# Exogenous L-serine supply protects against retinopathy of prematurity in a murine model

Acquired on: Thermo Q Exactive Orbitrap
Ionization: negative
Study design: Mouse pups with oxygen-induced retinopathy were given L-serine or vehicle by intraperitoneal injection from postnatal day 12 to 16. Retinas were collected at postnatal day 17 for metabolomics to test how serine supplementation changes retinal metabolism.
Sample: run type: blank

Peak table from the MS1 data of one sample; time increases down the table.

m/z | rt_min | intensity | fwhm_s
174.961 | 3.44 | 9.8e3 | 13
118.992 | 3.44 | 7.8e3 | 10
205.831 | 3.47 | 1.6e4 | 30
198.864 | 3.47 | 1.2e4 | 21
89.023 | 3.49 | 1.3e4 | 126
226.091 | 3.49 | 8.4e3 | 5
254.103 | 3.51 | 1.5e4 | 24
280.094 | 3.51 | 1.4e4 | 33
279.110 | 3.51 | 8.3e3 | 16
150.049 | 3.51 | 7.9e3 | 12
78.396 | 3.53 | 1.8e4 | 27
139.006 | 3.53 | 1.8e4 | 48
121.027 | 3.53 | 1.7e4 | 54
256.960 | 3.53 | 1.5e4 | 37
165.054 | 3.53 | 1.5e4 | 21
100.695 | 3.53 | 1.3e4 | 119
178.097 | 3.53 | 1.3e4 | 50
258.098 | 3.53 | 1.3e4 | 25
176.928 | 3.53 | 1.2e4 | 49
254.115 | 3.53 | 1.2e4 | 15
245.114 | 3.53 | 1.2e4 | 10
294.110 | 3.53 | 1.2e4 | 28
125.053 | 3.53 | 1.1e4 | 7
178.080 | 3.53 | 1.1e4 | 8
293.890 | 3.53 | 1.1e4 | 9
109.019 | 3.53 | 9.9e3 | 25
201.096 | 3.53 | 9.3e3 | 26
128.034 | 3.53 | 9.2e3 | 8
130.027 | 3.53 | 7.8e3 | 9
178.982 | 3.55 | 1.7e4 | 34
210.912 | 3.55 | 1.6e4 | 117
137.023 | 3.55 | 1.5e4 | 12
273.109 | 3.55 | 8.9e3 | 12
204.999 | 3.57 | 3.6e4 | 51
310.901 | 3.57 | 2.9e4 | 13
485.132 | 3.57 | 2.5e4 | 13
136.862 | 3.57 | 1.4e4 | 13
90.970 | 3.57 | 1.4e4 | 21
137.026 | 3.57 | 1.3e4 | 97
256.094 | 3.57 | 1.2e4 | 24
188.020 | 3.57 | 1.1e4 | 13
188.064 | 3.57 | 1.0e4 | 25
209.057 | 3.57 | 1.0e4 | 15
156.953 | 3.57 | 8.6e3 | 13
248.114 | 3.57 | 8.1e3 | 20
288.037 | 3.60 | 2.4e4 | 11
156.943 | 3.60 | 2.3e4 | 38
121.989 | 3.60 | 2.0e4 | 7
166.975 | 3.60 | 1.8e4 | 13
254.910 | 3.60 | 1.6e4 | 11
100.984 | 3.60 | 1.3e4 | 25
279.709 | 3.60 | 1.0e4 | 135
204.912 | 3.60 | 9.3e3 | 22
233.923 | 3.62 | 2.1e4 | 27
103.039 | 3.62 | 1.2e4 | 66
164.970 | 3.62 | 1.1e4 | 7
234.920 | 3.62 | 1.0e4 | 41
244.960 | 3.62 | 8.8e3 | 5
163.111 | 3.64 | 1.0e4 | 20
162.901 | 3.66 | 3.6e4 | 13
94.040 | 3.66 | 2.5e4 | 101
164.898 | 3.66 | 2.4e4 | 12
134.972 | 3.66 | 1.8e4 | 91
78.396 | 3.66 | 1.7e4 | 15
88.502 | 3.66 | 1.5e4 | 48
171.011 | 3.66 | 1.3e4 | 16
143.081 | 3.66 | 1.3e4 | 24
202.108 | 3.66 | 1.2e4 | 48
174.085 | 3.66 | 1.1e4 | 5
263.104 | 3.66 | 9.6e3 | 35
69.901 | 3.66 | 8.6e3 | 9
184.069 | 3.66 | 8.3e3 | 22
271.094 | 3.66 | 8.1e3 | 13
132.083 | 3.66 | 7.6e3 | 15
91.013 | 3.66 | 7.5e3 | 11
154.061 | 3.69 | 2.4e4 | 28
69.927 | 3.69 | 1.4e4 | 14
281.114 | 3.69 | 1.2e4 | 32
128.034 | 3.69 | 1.2e4 | 33
132.029 | 3.69 | 1.2e4 | 9
119.039 | 3.69 | 9.8e3 | 37
117.000 | 3.69 | 8.8e3 | 13
153.029 | 3.69 | 8.8e3 | 7
226.564 | 3.69 | 8.3e3 | 18
148.999 | 3.77 | 2.7e4 | 16
94.963 | 3.77 | 2.1e4 | 35
244.119 | 3.77 | 1.3e4 | 49
153.077 | 3.77 | 1.3e4 | 24
245.114 | 3.77 | 1.1e4 | 7
235.072 | 3.77 | 1.0e4 | 25
161.053 | 3.77 | 9.3e3 | 35
233.983 | 3.77 | 8.6e3 | 8
271.130 | 3.77 | 6.9e3 | 8
203.075 | 3.80 | 1.3e4 | 135
183.030 | 3.80 | 1.0e4 | 47
276.099 | 3.80 | 9.8e3 | 45
82.048 | 3.80 | 8.6e3 | 24
131.070 | 3.82 | 2.5e4 | 32
209.057 | 3.82 | 1.1e4 | 19
145.039 | 3.82 | 1.1e4 | 9
